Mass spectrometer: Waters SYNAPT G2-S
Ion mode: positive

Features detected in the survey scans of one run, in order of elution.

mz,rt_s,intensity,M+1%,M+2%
849.7011,821,4.6e3,-,-
783.2833,821,4.6e3,-,-
841.8074,821,4.5e3,-,-
830.5463,821,4.2e3,-,-
832.4033,826,8.0e3,59,-
847.3987,826,6.2e3,-,-
783.3796,826,6.1e3,-,-
827.9203,826,5.8e3,96,-
848.1475,826,5.3e3,-,-
843.3521,826,4.8e3,-,-
767.0125,826,4.8e3,81,-
846.5461,826,4.3e3,-,-
764.3745,826,4.1e3,-,-
844.5119,826,3.6e3,-,-
837.3436,826,3.4e3,-,-
807.3805,830,1.0e4,-,-
770.3780,830,6.5e3,-,-
847.6057,830,6.4e3,-,-
802.0016,830,6.3e3,-,-
802.0964,830,6.2e3,-,-
847.5509,830,6.1e3,-,-
803.7564,830,5.8e3,-,-
844.6499,830,5.1e3,-,-
827.7501,830,4.5e3,84,-
847.4578,830,4.3e3,-,-
848.4466,830,4.2e3,-,-
826.8854,830,4.2e3,-,-
785.9521,830,4.2e3,-,-
842.9271,830,3.9e3,-,-
807.4368,830,3.9e3,-,-
849.7537,830,3.8e3,-,-
766.9554,830,3.6e3,-,-
839.8056,835,8.9e3,111,-
786.1948,835,8.8e3,-,-
841.5561,835,7.9e3,82,-
807.2876,835,7.6e3,-,-
839.5411,835,7.5e3,-,-
765.0409,835,7.4e3,-,-
832.6558,835,7.0e3,-,-
801.4791,835,6.9e3,-,-
763.0087,835,6.8e3,129,-
802.1410,835,6.2e3,-,-
766.8756,835,5.2e3,127,-
840.9001,835,5.2e3,-,-
803.9983,835,5.0e3,-,-
809.8305,835,4.9e3,-,-
847.5008,835,4.9e3,-,-
801.9539,835,3.8e3,-,-
801.4323,839,1.2e4,-,-
841.3505,839,1.0e4,-,-
763.4110,839,1.0e4,61,-
785.7894,839,7.5e3,-,-
839.7481,839,6.8e3,-,-
763.4535,839,6.7e3,-,-
841.4389,839,6.7e3,-,-
840.1030,839,6.6e3,155,-
785.9976,839,6.6e3,-,-
785.5922,839,6.4e3,-,-
842.3995,839,6.3e3,-,-
785.3876,839,5.2e3,-,-
755.8758,839,4.8e3,-,-
765.1344,839,4.7e3,-,-
808.6951,843,1.1e4,-,-
839.4443,843,7.2e3,-,-
770.3272,843,6.8e3,-,-
800.3334,843,4.6e3,-,-
770.4629,843,4.4e3,-,-
840.1342,843,3.8e3,-,-
808.8940,848,1.2e4,-,-
810.7911,848,5.9e3,-,-
835.2455,848,5.1e3,-,-
809.0510,848,4.3e3,-,-
845.4132,848,3.8e3,-,-
849.6094,848,3.8e3,-,-
811.4503,848,3.8e3,-,-
810.8427,848,3.6e3,-,-
848.3599,848,3.0e3,-,-
809.7797,851,4.8e3,-,-
810.6443,851,4.2e3,-,-
849.7964,851,3.2e3,-,-
843.4051,856,4.3e3,-,-
809.1609,856,4.3e3,-,-
828.0910,856,3.7e3,-,-
806.2079,856,3.1e3,-,-
842.8765,856,2.8e3,-,-
846.0531,860,5.5e3,-,-
848.4327,865,5.0e3,-,-
843.6014,865,3.5e3,-,-
615.3448,865,3.4e3,-,-
847.6544,865,2.7e3,-,-
762.1261,869,6.0e3,-,-
830.6899,869,3.7e3,-,-
814.6670,869,3.6e3,-,-
830.2464,872,4.3e3,-,-
803.3936,872,3.6e3,-,-
822.2891,872,3.0e3,-,-
798.4093,872,2.7e3,-,-
815.4170,877,3.3e3,-,-
842.4470,877,3.1e3,-,-
817.3866,877,2.9e3,-,-
816.4041,877,2.9e3,-,-
803.8055,881,6.9e3,-,-
803.7075,881,6.7e3,-,-
803.6113,881,5.0e3,-,-
769.2343,881,4.8e3,-,-
763.5321,881,4.1e3,-,-
808.9563,881,3.4e3,-,-
819.4437,881,2.6e3,-,-
841.7447,881,2.5e3,-,-
820.4320,886,3.6e3,-,-
814.1787,886,2.8e3,-,-
835.4328,886,2.7e3,-,-
842.4086,886,2.2e3,-,-
825.4335,890,6.4e3,-,-
832.2533,890,3.4e3,-,-
822.8046,890,3.1e3,-,-
846.2515,890,3.0e3,-,-
810.2969,890,2.5e3,-,-
136.0619,890,2.4e3,-,-
825.0394,890,2.1e3,-,-
651.1137,895,4.8e3,-,-
846.1576,895,4.7e3,-,-
799.4228,895,4.6e3,-,-
832.4343,895,4.5e3,-,-
762.0713,895,3.7e3,-,-
773.3835,895,3.5e3,-,-
761.8942,895,3.4e3,-,-
745.3799,895,3.3e3,-,-
833.9371,895,3.0e3,-,-
845.7602,895,3.0e3,103,-
635.1379,895,3.0e3,-,-
821.6120,895,3.0e3,-,-
804.4034,895,2.9e3,-,-
796.3897,895,2.8e3,-,-
619.2526,895,2.6e3,-,-
849.7397,895,2.5e3,-,-
827.4245,895,2.4e3,-,-
770.9024,898,4.2e3,-,-
760.2256,898,4.0e3,-,-
348.0689,898,2.9e3,-,-
827.1014,898,2.9e3,-,-
830.7443,898,2.8e3,-,-
746.5571,902,5.1e3,-,-
484.1147,902,3.2e3,-,-
817.4000,902,3.2e3,-,-
830.5951,902,2.7e3,-,-
746.3032,907,1.0e4,-,-
814.3335,907,4.8e3,-,-
816.1357,907,4.8e3,-,-
515.7639,907,4.2e3,61,-
819.4054,907,4.1e3,-,-
816.0463,907,3.8e3,-,-
705.1311,907,3.6e3,-,-
815.9517,907,3.3e3,-,-
748.3859,907,3.2e3,-,-
821.4124,907,2.0e3,-,-
746.2083,911,1.1e4,101,-
814.4076,911,9.4e3,-,-
813.8635,911,6.8e3,-,-
689.1195,911,5.8e3,-,-
817.6766,911,4.8e3,-,-
816.2276,911,4.5e3,-,-
817.7765,911,4.1e3,-,-
748.2998,911,3.6e3,-,-
816.3211,911,3.5e3,-,-
689.3511,911,3.4e3,-,-
814.6917,911,3.3e3,-,-
759.8010,911,3.0e3,-,-
689.2762,911,2.9e3,-,-
746.0370,911,2.7e3,-,-
806.3928,911,2.1e3,-,-
814.3199,916,1.1e4,-,-
746.2932,916,1.1e4,82,-
829.7622,916,9.8e3,-,-
813.9571,916,8.3e3,-,-
689.1975,916,7.4e3,-,-
689.0437,916,6.6e3,-,-
746.7125,916,6.2e3,-,-
746.1271,916,6.1e3,98,-
688.9646,916,6.1e3,-,-
814.4988,916,4.8e3,-,-
746.2234,916,4.6e3,-,-
748.2090,916,4.5e3,-,-
813.3970,916,3.2e3,-,-
829.0785,916,2.6e3,-,-
794.4206,916,2.6e3,-,-
239.1136,919,1.0e4,-,-
298.1866,919,9.9e3,-,-
172.1083,919,9.4e3,-,-
747.1943,919,6.3e3,-,-
624.2835,919,5.1e3,-,-
508.7571,919,3.9e3,49,-
205.1545,919,2.7e3,-,-
104.1071,919,2.5e3,-,-
325.1600,919,2.1e3,-,-
100.0759,919,2.0e3,-,-
527.1551,919,1.6e3,-,-
309.1651,924,9.1e3,-,-
360.1843,924,7.8e3,-,-
225.1232,924,6.1e3,-,-
